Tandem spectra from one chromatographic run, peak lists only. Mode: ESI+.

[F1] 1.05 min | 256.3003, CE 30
peak_mz,rel. int.
60.0815,5
115.0963,3
256.2999,100

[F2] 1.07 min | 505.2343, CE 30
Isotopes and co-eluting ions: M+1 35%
peak_mz,rel. int.
59.0613,100
67.0453,6
99.0507,6
273.9762,7
286.3089,7
329.1468,8
381.8319,8
470.8601,8

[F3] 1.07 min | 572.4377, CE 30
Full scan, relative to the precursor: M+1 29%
peak_mz,rel. int.
90.9411,75
139.9496,90
241.9977,100
431.6926,82

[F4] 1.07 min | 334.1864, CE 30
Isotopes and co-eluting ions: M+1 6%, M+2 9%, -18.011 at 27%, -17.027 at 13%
peak_mz,rel. int.
50.9499,69
56.8200,89
71.4061,82
91.4222,76
99.2624,83
157.9037,93
178.4069,100
231.6727,85
277.8328,88

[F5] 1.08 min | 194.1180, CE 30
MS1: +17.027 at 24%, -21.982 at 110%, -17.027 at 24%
peak_mz,rel. int.
92.1063,13
135.0445,31
176.1068,18
194.1176,100

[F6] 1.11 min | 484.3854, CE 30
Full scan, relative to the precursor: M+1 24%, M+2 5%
peak_mz,rel. int.
77.1028,34
89.0605,100
92.1031,83
133.0873,34
152.8923,38
192.1722,33
209.1170,46
363.0317,33
397.0082,33

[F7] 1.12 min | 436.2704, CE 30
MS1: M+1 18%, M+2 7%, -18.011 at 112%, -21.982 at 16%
peak_mz,rel. int.
54.2041,39
62.2589,39
72.4037,46
73.2994,45
85.6551,40
93.5145,44
93.6735,45
146.5871,45
158.4224,50
209.1169,100
212.5359,45

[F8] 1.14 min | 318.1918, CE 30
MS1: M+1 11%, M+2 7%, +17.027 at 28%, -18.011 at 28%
peak_mz,rel. int.
56.6567,73
89.5521,72
90.0495,77
90.7436,75
91.4715,75
163.8253,79
282.9190,100

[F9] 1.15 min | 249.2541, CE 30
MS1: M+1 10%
peak_mz,rel. int.
63.9386,4
118.1230,36
131.0698,5
132.1385,100

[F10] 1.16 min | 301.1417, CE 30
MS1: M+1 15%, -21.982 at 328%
peak_mz,rel. int.
52.0212,50
57.0363,60
70.9248,57
89.8994,63
92.1018,100
301.1405,94

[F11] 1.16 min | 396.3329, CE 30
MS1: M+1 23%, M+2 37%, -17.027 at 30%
peak_mz,rel. int.
79.9823,41
89.0605,100
92.1046,92
133.0863,54
155.1788,50
303.7677,47

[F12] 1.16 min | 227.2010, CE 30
peak_mz,rel. int.
69.0707,75
78.9151,45
84.0816,45
92.1024,91
95.0863,52
109.0650,62
109.1016,80
121.0170,69
121.1013,80
123.0806,100
167.1073,46

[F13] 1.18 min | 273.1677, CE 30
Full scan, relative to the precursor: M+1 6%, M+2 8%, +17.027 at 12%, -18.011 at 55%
peak_mz,rel. int.
52.0806,15
91.8841,17
92.1011,28
273.1671,100

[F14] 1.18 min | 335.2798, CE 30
peak_mz,rel. int.
54.8507,67
75.6218,82
77.1870,77
92.1052,90
121.0304,100
247.5908,80

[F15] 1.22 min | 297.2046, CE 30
peak_mz,rel. int.
92.1042,94
93.9135,87
95.9376,81
117.9439,100
251.2370,93

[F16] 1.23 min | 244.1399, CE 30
peak_mz,rel. int.
90.8898,16
101.0089,38
119.0192,100
122.9373,17
137.0299,27
142.0354,46
160.0450,18
161.0661,91
179.0763,30

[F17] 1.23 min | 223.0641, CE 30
peak_mz,rel. int.
50.0382,12
64.0717,19
92.1040,34
102.9690,20
149.0236,100
182.8396,16

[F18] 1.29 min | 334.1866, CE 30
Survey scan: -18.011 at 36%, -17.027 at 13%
peak_mz,rel. int.
52.6644,75
61.2249,85
82.6646,90
82.7300,99
89.4590,80
92.5324,84
99.8216,92
112.6350,84
113.1801,87
188.2265,100
234.8891,94

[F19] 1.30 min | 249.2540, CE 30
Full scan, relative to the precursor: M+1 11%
peak_mz,rel. int.
55.2091,3
116.3548,4
118.1231,40
132.1385,100

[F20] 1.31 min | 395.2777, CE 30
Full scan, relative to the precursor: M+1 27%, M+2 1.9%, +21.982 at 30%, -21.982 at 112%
peak_mz,rel. int.
59.0613,20
92.1024,41
171.1406,27
395.2764,100

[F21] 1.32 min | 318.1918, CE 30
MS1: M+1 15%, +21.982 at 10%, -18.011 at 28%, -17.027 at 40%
peak_mz,rel. int.
99.0449,72
109.8459,61
264.7957,60
282.9249,100

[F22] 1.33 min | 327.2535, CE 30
peak_mz,rel. int.
52.9004,27
54.0609,37
59.0612,41
86.9416,38
92.1019,100
95.0857,54
98.9847,93
129.0546,50
178.1918,47
217.1164,37

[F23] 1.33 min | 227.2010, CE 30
peak_mz,rel. int.
60.9820,42
81.0704,55
84.0810,58
92.1017,100
95.0860,51
109.1017,81
121.1019,75
123.0808,83
137.1328,62
177.1336,50

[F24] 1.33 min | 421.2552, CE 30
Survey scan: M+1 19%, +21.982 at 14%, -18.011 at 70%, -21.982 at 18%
peak_mz,rel. int.
59.0613,100
99.8728,28
137.9575,36
155.9124,28
178.8567,31
180.8946,30
183.0856,29

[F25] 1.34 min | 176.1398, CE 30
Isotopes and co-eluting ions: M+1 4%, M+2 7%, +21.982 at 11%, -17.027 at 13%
peak_mz,rel. int.
98.9757,41
118.0868,100
129.8376,40
176.1429,64

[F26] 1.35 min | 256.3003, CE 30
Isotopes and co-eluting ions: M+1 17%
peak_mz,rel. int.
73.0832,2
88.9319,2
256.2999,100

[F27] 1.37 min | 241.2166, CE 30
peak_mz,rel. int.
92.1009,9
98.9759,100
116.9864,45
134.9969,23
140.0020,23
158.0130,23
176.1274,9
177.0438,11

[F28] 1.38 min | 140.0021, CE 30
peak_mz,rel. int.
56.0352,6
56.9657,13
58.9375,6
59.0803,6
65.9308,7
92.1032,10
98.0583,12
98.9759,100
98.9848,42
99.0557,18
111.0660,18
116.9864,56
134.9966,21

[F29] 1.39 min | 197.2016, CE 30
peak_mz,rel. int.
92.1016,26
121.1019,23
123.0808,26
133.1001,17
137.0966,17
197.2013,100

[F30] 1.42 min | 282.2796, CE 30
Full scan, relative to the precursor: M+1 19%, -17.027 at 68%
peak_mz,rel. int.
56.0505,13
92.1041,19
109.9024,8
129.0236,7
143.1371,8
161.1207,7
252.2692,19
254.8517,7
264.2685,13
282.2789,100

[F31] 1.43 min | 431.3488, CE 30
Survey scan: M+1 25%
peak_mz,rel. int.
59.0613,100
61.9681,7
92.1032,13
106.9599,8

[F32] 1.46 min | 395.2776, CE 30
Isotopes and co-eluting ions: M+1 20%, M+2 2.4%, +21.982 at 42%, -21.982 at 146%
peak_mz,rel. int.
92.0463,19
100.9110,22
115.0212,19
129.0081,18
223.1834,19
242.1480,19
320.9922,21
335.9191,22
395.2748,100

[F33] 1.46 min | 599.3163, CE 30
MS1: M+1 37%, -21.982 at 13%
peak_mz,rel. int.
59.0613,100
92.1010,22
93.9890,12
215.0587,13
545.1152,13

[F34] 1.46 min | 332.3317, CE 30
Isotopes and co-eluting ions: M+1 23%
peak_mz,rel. int.
58.0316,13
58.0660,17
92.1028,48
109.9803,15
119.0855,32
139.9698,16
186.0990,18
332.3308,100

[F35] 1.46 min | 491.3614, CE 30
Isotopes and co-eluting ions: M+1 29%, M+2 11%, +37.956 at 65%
peak_mz,rel. int.
59.0613,49
75.0866,17
92.1016,42
184.0734,100
227.7523,24
374.6832,30

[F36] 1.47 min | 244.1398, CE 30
peak_mz,rel. int.
51.9780,12
101.0091,32
119.0194,100
119.0266,14
123.0809,18
137.0302,24
142.0350,37
160.0455,14
161.0661,80
179.0768,20

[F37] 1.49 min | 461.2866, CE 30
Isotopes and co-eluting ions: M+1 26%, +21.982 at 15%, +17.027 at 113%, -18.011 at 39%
peak_mz,rel. int.
51.7038,18
53.3425,18
54.2722,19
57.7534,18
59.0613,100
87.4799,21
112.7516,22
114.6161,24
122.2274,21
132.6371,24
314.4217,24
315.5919,31

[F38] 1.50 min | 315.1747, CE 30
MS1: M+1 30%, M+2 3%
peak_mz,rel. int.
59.0613,7
91.0551,29
96.9152,5
117.0703,100

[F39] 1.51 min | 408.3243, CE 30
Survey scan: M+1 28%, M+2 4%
peak_mz,rel. int.
86.0971,40
124.9999,56
147.1293,23
184.0735,62
282.9350,28
408.3236,100

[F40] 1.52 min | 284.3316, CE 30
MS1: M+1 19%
peak_mz,rel. int.
78.9126,3
92.1049,3
105.0607,3
156.1457,3
284.3312,100

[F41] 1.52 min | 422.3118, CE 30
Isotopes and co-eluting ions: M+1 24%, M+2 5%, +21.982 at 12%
peak_mz,rel. int.
57.0342,43
60.0914,41
75.9659,55
92.1012,96
109.8869,53
119.8731,59
146.0989,47
248.1691,49
285.2066,69
299.2242,67
299.7792,64
327.2526,100
380.0042,57

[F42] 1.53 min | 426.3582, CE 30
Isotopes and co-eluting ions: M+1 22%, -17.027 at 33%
peak_mz,rel. int.
85.0291,100
92.0993,46
92.1044,81
161.1247,51
301.2897,51
326.2697,51
395.1379,49
426.3537,64

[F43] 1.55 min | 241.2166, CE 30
peak_mz,rel. int.
92.1032,14
98.9759,100
116.9863,58
134.9968,12
135.0334,12
140.0018,20
158.0126,19
171.1010,10

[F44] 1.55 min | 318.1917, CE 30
peak_mz,rel. int.
55.2103,76
58.5647,69
63.0086,80
89.1996,79
158.0582,87
217.5145,81
282.9071,100

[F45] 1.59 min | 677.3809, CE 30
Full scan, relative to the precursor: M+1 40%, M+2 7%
peak_mz,rel. int.
50.9515,17
59.0613,100
179.8750,18
325.0210,20
513.8722,23

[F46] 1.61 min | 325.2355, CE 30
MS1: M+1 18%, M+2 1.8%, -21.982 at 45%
peak_mz,rel. int.
75.9964,8
92.1043,15
130.9131,9
149.1336,8
325.2346,100

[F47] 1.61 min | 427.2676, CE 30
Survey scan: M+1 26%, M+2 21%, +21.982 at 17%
peak_mz,rel. int.
59.0612,100
78.8912,25
87.0537,27
91.0182,24
92.1049,34
156.0396,73
169.0472,88
225.2382,27
263.7685,31

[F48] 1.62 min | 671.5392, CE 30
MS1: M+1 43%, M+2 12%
peak_mz,rel. int.
59.0613,100
273.0333,10
295.4656,11
529.4692,11

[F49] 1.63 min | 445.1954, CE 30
peak_mz,rel. int.
53.9035,12
59.0614,100
60.0063,15
92.1050,28
142.9482,93
188.9436,17
278.7185,18

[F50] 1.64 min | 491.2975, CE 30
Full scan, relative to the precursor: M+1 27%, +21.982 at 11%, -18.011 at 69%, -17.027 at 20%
peak_mz,rel. int.
59.0613,100
92.1020,49
316.2542,16
368.7050,17

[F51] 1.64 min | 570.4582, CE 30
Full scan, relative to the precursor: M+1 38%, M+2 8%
peak_mz,rel. int.
89.0606,85
92.1017,100
106.8511,51
178.0401,53
217.7795,55
248.2084,63
370.4028,61
386.2844,58
524.0773,57

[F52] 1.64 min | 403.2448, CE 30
peak_mz,rel. int.
54.9682,16
59.0615,100
62.0093,19
92.1025,20
163.0799,20
183.9203,27
205.0747,21
219.8907,20

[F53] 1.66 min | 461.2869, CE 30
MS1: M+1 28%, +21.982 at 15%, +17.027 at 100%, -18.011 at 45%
peak_mz,rel. int.
59.0613,100
79.0842,16
92.1015,34
152.8952,15
270.9867,18
404.0605,19

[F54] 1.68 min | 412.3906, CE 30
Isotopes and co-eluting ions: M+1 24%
peak_mz,rel. int.
55.3873,8
59.0614,100
92.5139,10
105.6055,9
196.2760,10

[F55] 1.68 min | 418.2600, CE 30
peak_mz,rel. int.
59.0614,51
68.9500,38
97.9490,35
135.0802,63
144.8214,47
191.1072,100
209.1174,71
221.2651,40

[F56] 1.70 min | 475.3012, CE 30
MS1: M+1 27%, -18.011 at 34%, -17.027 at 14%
peak_mz,rel. int.
53.9961,14
59.0614,100
60.9154,17
72.9006,22
92.1006,37
92.1057,31
178.9327,21
206.1289,19
278.2867,20
304.1578,19
385.8376,20

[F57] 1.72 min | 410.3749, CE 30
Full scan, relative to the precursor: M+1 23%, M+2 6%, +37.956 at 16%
peak_mz,rel. int.
59.0613,100
88.8895,21
92.9984,19
198.7943,20

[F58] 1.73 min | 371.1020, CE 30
peak_mz,rel. int.
59.0614,100
73.0477,39
91.0584,35
92.1041,61
152.0225,35
268.2649,52

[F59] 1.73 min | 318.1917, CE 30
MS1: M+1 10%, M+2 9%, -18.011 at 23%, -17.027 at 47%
peak_mz,rel. int.
103.9212,76
175.8553,87
236.2753,80
261.8495,86
282.9336,100

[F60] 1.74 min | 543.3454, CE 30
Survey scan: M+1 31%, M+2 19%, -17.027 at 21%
peak_mz,rel. int.
57.0056,4
59.0614,100
74.9585,5
88.9511,6
92.1004,6
92.1054,9
115.1199,5
129.0825,5
363.9830,6
529.0739,5

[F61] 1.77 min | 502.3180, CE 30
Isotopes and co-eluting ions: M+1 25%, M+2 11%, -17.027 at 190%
peak_mz,rel. int.
88.1129,68
92.1019,65
133.1012,100
217.9044,42
302.7739,47

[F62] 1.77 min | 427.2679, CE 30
peak_mz,rel. int.
53.7841,23
59.0614,100
61.1065,27
69.7099,36
75.5423,30
137.1065,34
182.3790,30

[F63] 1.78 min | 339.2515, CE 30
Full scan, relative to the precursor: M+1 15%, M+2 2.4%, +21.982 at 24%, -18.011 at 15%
peak_mz,rel. int.
51.7414,67
92.1012,100
103.4188,78
104.6993,86
122.8148,78
339.2506,98

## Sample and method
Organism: Homo sapiens
Mass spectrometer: Thermo Q Exactive Orbitrap
Material: melanoma cells
Strain: A375
Method: positive ion mode, C18 reversed phase
Extract: methanol
Sample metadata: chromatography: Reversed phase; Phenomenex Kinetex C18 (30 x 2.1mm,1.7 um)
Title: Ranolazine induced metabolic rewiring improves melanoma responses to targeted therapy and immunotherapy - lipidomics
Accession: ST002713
